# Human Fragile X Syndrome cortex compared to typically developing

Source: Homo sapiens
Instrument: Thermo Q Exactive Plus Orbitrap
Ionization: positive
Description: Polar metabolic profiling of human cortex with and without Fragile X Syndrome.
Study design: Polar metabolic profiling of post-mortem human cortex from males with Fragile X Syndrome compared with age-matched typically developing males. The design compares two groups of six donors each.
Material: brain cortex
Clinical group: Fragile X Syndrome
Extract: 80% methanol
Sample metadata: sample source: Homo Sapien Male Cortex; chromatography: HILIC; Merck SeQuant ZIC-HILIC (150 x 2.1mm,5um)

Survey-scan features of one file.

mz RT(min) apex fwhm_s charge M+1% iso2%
130.056 8.57 6.6e5 18 - - -
87.045 8.59 2.6e7 7 - - -
84.045 8.59 2.3e7 10 - - -
118.086 8.62 6.0e6 26 - - -
264.119 8.64 2.4e6 18 - - -
384.115 8.64 9.1e5 24 - - -
88.048 8.66 1.6e6 8 1 14 -
308.091 8.69 2.4e7 23 1 11 5
227.114 8.69 1.4e6 24 - - -
104.067 8.69 7.1e5 16 - - -
104.075 8.69 6.2e5 20 - - -
330.073 8.71 1.5e6 20 1 14 -
179.048 8.71 8.7e5 20 - - -
104.071 8.73 9.9e7 20 1 0 -
87.045 8.73 4.1e7 11 - - -
86.061 8.73 3.6e7 18 1 4 -
105.074 8.73 4.5e6 20 1 11 -
116.034 8.73 1.3e6 10 - - -
80.050 8.73 6.9e5 24 - - -
84.045 8.76 1.9e7 8 - - -
262.050 8.76 2.4e6 25 - - -
399.144 8.76 1.4e6 17 1 16 -
148.054 8.76 6.4e5 14 - - -
87.045 8.78 3.9e7 8 - - -
216.063 8.80 1.1e7 23 1 7 -
184.065 8.80 1.0e6 17 - - -
367.139 8.83 1.1e6 17 1 13 -
198.053 8.85 1.9e6 23 - - -
184.073 8.87 1.5e8 24 1 5 1
178.123 8.87 1.9e6 27 1 11 -
238.045 8.87 1.2e6 23 - - -
148.065 8.87 9.0e5 17 - - -
86.097 8.87 8.9e5 33 - - -
185.071 8.87 6.4e5 24 - - -
84.045 8.90 2.4e7 16 - - -
116.034 8.90 2.1e6 10 - - -
125.000 8.90 7.7e5 25 - - -
206.055 8.90 6.3e5 25 - - -
148.060 8.92 1.1e8 24 1 0 1
176.055 8.92 2.6e7 24 1 6 1
158.045 8.92 1.4e7 24 1 6 -
159.076 8.92 7.3e6 8 - - -
149.064 8.92 6.1e6 24 1 2 -
131.053 8.92 2.6e6 23 - - -
106.050 8.92 2.1e6 27 - - -
184.066 8.92 9.8e5 10 - - -
424.195 8.92 9.3e5 16 1 19 -
134.045 8.95 2.1e7 28 1 4 1
102.055 8.95 7.8e6 24 - - -
74.024 8.95 1.0e6 21 - - -
88.040 8.97 6.2e6 27 1 3 -
116.034 8.97 2.5e6 13 1 6 -
198.037 8.97 1.8e6 24 1 9 -
712.150 8.97 6.7e5 24 - - -
176.103 8.99 7.6e6 20 1 7 -
83.061 8.99 2.2e6 14 - - -
241.129 9.02 6.9e7 20 1 11 -
110.072 9.02 3.8e7 21 1 6 -
159.076 9.02 9.1e6 13 1 6 -
98.985 9.02 1.8e6 37 - - -
95.061 9.02 1.3e6 21 - - -
113.071 9.02 8.5e5 18 - - -
156.077 9.04 1.3e8 21 1 7 -
223.119 9.04 1.1e7 20 1 12 -
93.045 9.04 1.9e6 20 - - -
157.074 9.04 1.4e6 21 1 8 -
712.220 9.04 7.0e5 6 - - -
224.103 9.06 2.9e6 20 1 11 -
242.126 9.09 9.9e5 20 - - -
118.061 9.09 9.5e5 18 - - -
428.036 9.11 1.2e6 24 1 12 -
156.083 9.11 8.9e5 18 - - -
118.086 9.13 5.7e6 16 - - -
489.114 9.13 1.9e6 20 1 17 -
156.071 9.13 6.5e5 9 - - -
275.052 9.21 1.1e6 17 1 9 -
275.135 9.23 8.2e5 17 1 14 -
232.129 9.25 2.4e7 17 1 10 1
192.032 9.25 2.1e6 20 1 6 7
276.119 9.25 1.9e6 16 1 14 -
245.113 9.25 1.5e6 20 1 12 -
215.103 9.28 1.9e6 17 1 10 -
146.027 9.30 1.1e6 22 - - -
114.066 9.33 3.4e6 162 - - -
159.149 9.37 6.2e5 23 - - -
118.087 9.45 5.8e6 9 - - -
231.098 9.47 1.1e6 20 1 10 -
258.110 9.47 7.5e5 6 - - -
137.046 9.47 6.4e5 26 - - -
241.031 9.49 1.2e6 17 1 7 10
142.026 9.57 4.3e6 20 1 3 -
230.102 9.62 7.9e5 19 1 15 -
247.129 9.64 8.4e6 19 1 10 1
621.318 9.69 6.4e5 20 - - -
104.107 9.71 4.1e6 6 - - -
233.149 9.71 1.4e6 27 1 11 -
144.982 9.71 7.8e5 13 - - -
335.073 9.78 1.8e6 19 1 10 -
233.113 9.83 1.6e7 19 1 9 1
216.087 9.83 2.3e6 19 1 10 -
